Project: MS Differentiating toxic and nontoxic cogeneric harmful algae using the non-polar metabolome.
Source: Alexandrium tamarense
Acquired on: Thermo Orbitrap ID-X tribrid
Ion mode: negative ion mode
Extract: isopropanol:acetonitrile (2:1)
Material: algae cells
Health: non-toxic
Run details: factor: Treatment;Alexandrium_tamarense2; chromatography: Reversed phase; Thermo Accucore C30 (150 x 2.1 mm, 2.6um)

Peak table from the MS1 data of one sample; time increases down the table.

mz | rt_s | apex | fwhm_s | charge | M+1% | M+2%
1033.575 | 154 | 1.4e5 | 4 | - | - | -
810.447 | 154 | 1.2e5 | 3 | - | - | -
693.452 | 154 | 4.2e5 | 3 | 1 | 66 | -
949.517 | 154 | 3.6e5 | 3 | 1 | 60 | -
669.437 | 154 | 3.0e5 | 6 | 1 | 43 | -
609.400 | 154 | 2.4e5 | 5 | 1 | 46 | -
629.380 | 154 | 2.1e5 | 7 | - | - | -
523.474 | 154 | 1.6e5 | 7 | - | - | -
718.466 | 154 | 1.6e5 | 9 | - | - | -
742.466 | 155 | 3.9e5 | 6 | - | - | -
1902.037 | 155 | 2.6e5 | 3 | 1 | 96 | 91
830.564 | 155 | 2.6e5 | 3 | 1 | 61 | -
484.365 | 155 | 2.2e5 | 4 | - | - | -
613.385 | 155 | 1.7e5 | 3 | - | - | -
438.367 | 155 | 1.5e5 | 8 | - | - | -
1665.958 | 155 | 1.4e5 | 20 | - | - | -
869.575 | 156 | 5.6e5 | 4 | 1 | 56 | -
963.489 | 156 | 4.1e5 | 4 | 1 | 64 | -
709.433 | 156 | 4.0e5 | 6 | 1 | 60 | -
876.585 | 156 | 3.4e5 | 7 | - | - | -
598.341 | 156 | 1.8e5 | 3 | - | - | -
927.512 | 156 | 1.7e5 | 3 | - | - | -
868.507 | 156 | 1.7e5 | 3 | - | - | -
882.559 | 156 | 1.6e5 | 4 | - | - | -
647.453 | 156 | 1.3e5 | 5 | - | - | -
552.353 | 156 | 1.1e5 | 3 | - | - | -
590.427 | 156 | 4.0e5 | 3 | - | - | -
705.458 | 156 | 3.1e5 | 9 | 1 | 35 | -
873.542 | 156 | 2.7e5 | 3 | - | - | -
792.473 | 156 | 2.4e5 | 2 | - | - | -
768.454 | 156 | 1.9e5 | 7 | - | - | -
831.491 | 156 | 1.6e5 | 3 | - | - | -
1162.920 | 156 | 1.5e5 | 7 | - | - | -
308.998 | 156 | 1.3e5 | 9 | - | - | -
170.833 | 156 | 1.3e5 | 3 | - | - | -
1112.923 | 157 | 2.6e5 | 6 | - | - | -
896.538 | 157 | 2.1e5 | 5 | - | - | -
767.510 | 157 | 5.4e5 | 4 | 1 | 53 | -
341.306 | 157 | 5.3e5 | 3 | - | - | -
595.494 | 157 | 4.0e5 | 5 | 1 | 47 | -
773.440 | 157 | 3.6e5 | 6 | 1 | 44 | 41
529.366 | 157 | 3.5e5 | 4 | - | - | -
651.382 | 157 | 3.2e5 | 3 | 1 | 33 | 53
499.322 | 157 | 2.9e5 | 3 | - | - | -
425.400 | 157 | 2.6e5 | 4 | - | - | -
293.176 | 157 | 2.4e5 | 10 | - | - | -
553.483 | 157 | 2.4e5 | 4 | - | - | -
505.427 | 157 | 2.4e5 | 4 | - | - | -
477.344 | 157 | 2.3e5 | 3 | - | - | -
479.375 | 157 | 2.2e5 | 6 | - | - | -
507.443 | 157 | 2.1e5 | 6 | - | - | -
641.381 | 157 | 2.1e5 | 2 | - | - | -
607.494 | 157 | 2.1e5 | 10 | - | - | -
639.447 | 157 | 2.0e5 | 6 | - | - | -
654.450 | 157 | 2.0e5 | 3 | - | - | -
655.396 | 157 | 1.8e5 | 4 | - | - | -
686.410 | 157 | 1.8e5 | 4 | - | - | -
160.974 | 157 | 1.6e5 | 3 | - | - | -
653.536 | 157 | 1.5e5 | 9 | - | - | -
843.489 | 157 | 1.4e5 | 7 | - | - | -
384.161 | 157 | 1.3e5 | 2 | - | - | -
483.443 | 157 | 1.3e5 | 3 | - | - | -
537.454 | 158 | 6.4e5 | 4 | 1 | 45 | -
551.469 | 158 | 5.8e5 | 3 | - | - | -
881.509 | 158 | 5.1e5 | 7 | 1 | 77 | -
159.975 | 158 | 4.8e5 | 4 | - | - | -
475.328 | 158 | 4.7e5 | 3 | 1 | 25 | -
678.495 | 158 | 4.6e5 | 4 | 1 | 42 | -
437.364 | 158 | 4.5e5 | 8 | - | - | -
767.450 | 158 | 4.5e5 | 5 | - | - | -
772.477 | 158 | 4.4e5 | 6 | 1 | 60 | -
771.427 | 158 | 4.3e5 | 6 | 1 | 59 | 55
609.510 | 158 | 4.2e5 | 4 | 1 | 32 | -
1009.208 | 158 | 3.9e5 | 3 | - | - | -
569.478 | 158 | 3.6e5 | 3 | - | - | -
883.590 | 158 | 3.4e5 | 6 | 1 | 64 | -
509.386 | 158 | 3.4e5 | 3 | - | - | -
481.391 | 158 | 3.2e5 | 2 | - | - | -
854.477 | 158 | 2.8e5 | 3 | - | - | -
231.932 | 158 | 2.8e5 | 4 | - | - | -
625.504 | 158 | 2.6e5 | 3 | - | - | -
439.391 | 158 | 2.6e5 | 4 | - | - | -
694.490 | 158 | 2.6e5 | 6 | - | - | -
469.390 | 158 | 2.4e5 | 4 | - | - | -
563.467 | 158 | 2.4e5 | 2 | - | - | -
685.407 | 158 | 2.4e5 | 4 | - | - | -
665.536 | 158 | 2.4e5 | 4 | - | - | -
623.525 | 158 | 2.4e5 | 6 | - | - | -
693.437 | 158 | 2.3e5 | 6 | 1 | 52 | -
761.488 | 158 | 2.3e5 | 3 | - | - | -
353.163 | 158 | 2.3e5 | 3 | - | - | -
667.551 | 158 | 2.2e5 | 3 | - | - | -
515.331 | 158 | 2.0e5 | 3 | - | - | -
909.482 | 158 | 1.9e5 | 4 | - | - | -
768.482 | 158 | 1.8e5 | 4 | - | - | -
897.504 | 158 | 1.8e5 | 6 | - | - | -
587.431 | 158 | 1.8e5 | 2 | - | - | -
743.470 | 158 | 1.7e5 | 6 | - | - | -
683.493 | 158 | 1.6e5 | 4 | - | - | -
707.420 | 158 | 1.6e5 | 4 | - | - | -
707.474 | 158 | 1.6e5 | 14 | - | - | -
547.377 | 158 | 1.5e5 | 4 | - | - | -
1039.665 | 158 | 1.5e5 | 3 | - | - | -
679.443 | 158 | 1.5e5 | 7 | - | - | -
367.285 | 158 | 1.5e5 | 12 | - | - | -
440.383 | 158 | 1.5e5 | 3 | - | - | -
513.381 | 158 | 1.5e5 | 3 | - | - | -
467.315 | 158 | 1.4e5 | 3 | - | - | -
655.425 | 158 | 1.4e5 | 3 | - | - | -
624.492 | 158 | 1.4e5 | 6 | - | - | -
661.468 | 158 | 1.4e5 | 8 | - | - | -
679.552 | 158 | 1.3e5 | 7 | - | - | -
787.480 | 158 | 1.2e5 | 3 | - | - | -
339.209 | 158 | 1.2e5 | 4 | - | - | -
1044.524 | 158 | 5.8e5 | 7 | 1 | 39 | -
525.454 | 158 | 5.7e5 | 4 | 1 | 42 | -
687.448 | 158 | 5.6e5 | 3 | 1 | 42 | -
711.448 | 158 | 5.2e5 | 8 | 1 | 60 | -
356.158 | 158 | 5.1e5 | 3 | - | - | -
667.479 | 158 | 4.7e5 | 4 | 1 | 22 | -
698.521 | 158 | 4.5e5 | 3 | 1 | 51 | -
761.467 | 158 | 4.0e5 | 4 | - | - | -
723.484 | 158 | 3.9e5 | 3 | - | - | -
658.472 | 158 | 3.4e5 | 2 | - | - | -
173.436 | 158 | 3.1e5 | 4 | - | - | -
828.548 | 158 | 2.7e5 | 4 | 1 | 54 | -
637.447 | 158 | 2.4e5 | 4 | - | - | -
716.451 | 158 | 2.2e5 | 7 | - | - | -
917.551 | 158 | 2.1e5 | 6 | - | - | -
717.435 | 158 | 2.1e5 | 6 | - | - | -
673.408 | 158 | 1.9e5 | 10 | - | - | -
631.458 | 158 | 1.8e5 | 10 | - | - | -
799.456 | 158 | 1.7e5 | 7 | - | - | -
732.480 | 158 | 1.7e5 | 10 | - | - | -
496.365 | 158 | 1.6e5 | 3 | - | - | -
741.435 | 158 | 1.6e5 | 8 | - | - | -
798.493 | 158 | 1.5e5 | 4 | - | - | -
807.451 | 158 | 1.5e5 | 3 | - | - | -
665.463 | 158 | 1.3e5 | 4 | - | - | -
652.524 | 158 | 1.2e5 | 4 | - | - | -
653.463 | 158 | 1.2e5 | 5 | - | - | -
927.634 | 159 | 5.5e5 | 4 | - | - | -
895.554 | 159 | 4.2e5 | 6 | 1 | 54 | -
654.495 | 159 | 4.0e5 | 3 | - | - | -
656.456 | 159 | 3.9e5 | 5 | - | - | -
680.474 | 159 | 2.9e5 | 8 | - | - | -
869.452 | 159 | 2.3e5 | 5 | - | - | -
1030.530 | 159 | 2.2e5 | 4 | 1 | 70 | -
903.536 | 159 | 2.0e5 | 12 | - | - | -
715.418 | 159 | 1.6e5 | 12 | - | - | -
685.490 | 159 | 1.5e5 | 4 | - | - | -
688.482 | 159 | 1.4e5 | 3 | - | - | -
931.535 | 159 | 1.3e5 | 8 | - | - | -
913.601 | 159 | 4.4e5 | 8 | 1 | 59 | -
992.523 | 159 | 4.2e5 | 3 | 1 | 60 | -
1185.769 | 159 | 3.8e5 | 3 | 1 | 57 | -
930.513 | 159 | 2.0e5 | 3 | - | - | -
919.548 | 159 | 1.8e5 | 4 | - | - | -
635.453 | 159 | 1.3e5 | 5 | - | - | -
783.436 | 160 | 3.1e5 | 4 | 1 | 51 | -
745.445 | 160 | 1.3e5 | 4 | - | - | -
1089.511 | 161 | 7.0e5 | 4 | 1 | 61 | 31
597.391 | 161 | 5.5e5 | 5 | 1 | 38 | -
255.233 | 161 | 5.4e5 | 5 | 1 | 26 | -
902.549 | 161 | 5.0e5 | 4 | 1 | 51 | 28
738.516 | 161 | 1.8e5 | 4 | - | - | -
696.456 | 161 | 1.6e5 | 6 | - | - | -
966.918 | 161 | 1.4e5 | 3 | - | - | -
984.260 | 161 | 1.2e5 | 4 | - | - | -
465.305 | 161 | 7.0e5 | 4 | - | - | -
755.474 | 161 | 5.5e5 | 6 | 1 | 53 | -
883.467 | 161 | 4.5e5 | 3 | 1 | 59 | -
928.638 | 161 | 3.1e5 | 4 | - | - | -
672.488 | 161 | 2.5e5 | 4 | 1 | 57 | -
688.456 | 161 | 2.1e5 | 3 | - | - | -
933.546 | 161 | 2.0e5 | 6 | - | - | -
998.540 | 161 | 1.9e5 | 6 | - | - | -
748.429 | 161 | 1.6e5 | 2 | - | - | -
762.470 | 161 | 1.6e5 | 7 | - | - | -
713.402 | 161 | 1.3e5 | 6 | - | - | -
479.339 | 162 | 5.1e5 | 4 | 1 | 34 | -
281.249 | 162 | 3.7e5 | 5 | - | - | -
929.513 | 162 | 3.7e5 | 3 | - | - | -
891.657 | 162 | 3.5e5 | 3 | 1 | 46 | -
838.605 | 162 | 3.4e5 | 4 | 1 | 68 | -
769.466 | 162 | 2.7e5 | 5 | 1 | 46 | -
737.460 | 162 | 2.6e5 | 2 | - | - | -
687.463 | 162 | 1.8e5 | 8 | - | - | -
681.478 | 162 | 1.7e5 | 8 | - | - | -
939.634 | 162 | 1.5e5 | 3 | 1 | 80 | -
700.500 | 162 | 1.4e5 | 6 | - | - | -
559.379 | 162 | 1.4e5 | 3 | - | - | -
627.401 | 162 | 1.3e5 | 4 | - | - | -
823.456 | 162 | 1.2e5 | 4 | - | - | -
605.453 | 162 | 1.8e5 | 4 | - | - | -
643.397 | 162 | 1.7e5 | 6 | - | - | -
696.505 | 162 | 1.4e5 | 9 | - | - | -
652.479 | 163 | 5.0e5 | 4 | 1 | 42 | -
405.299 | 163 | 3.4e5 | 3 | - | - | -
1017.472 | 163 | 2.4e5 | 4 | - | - | -
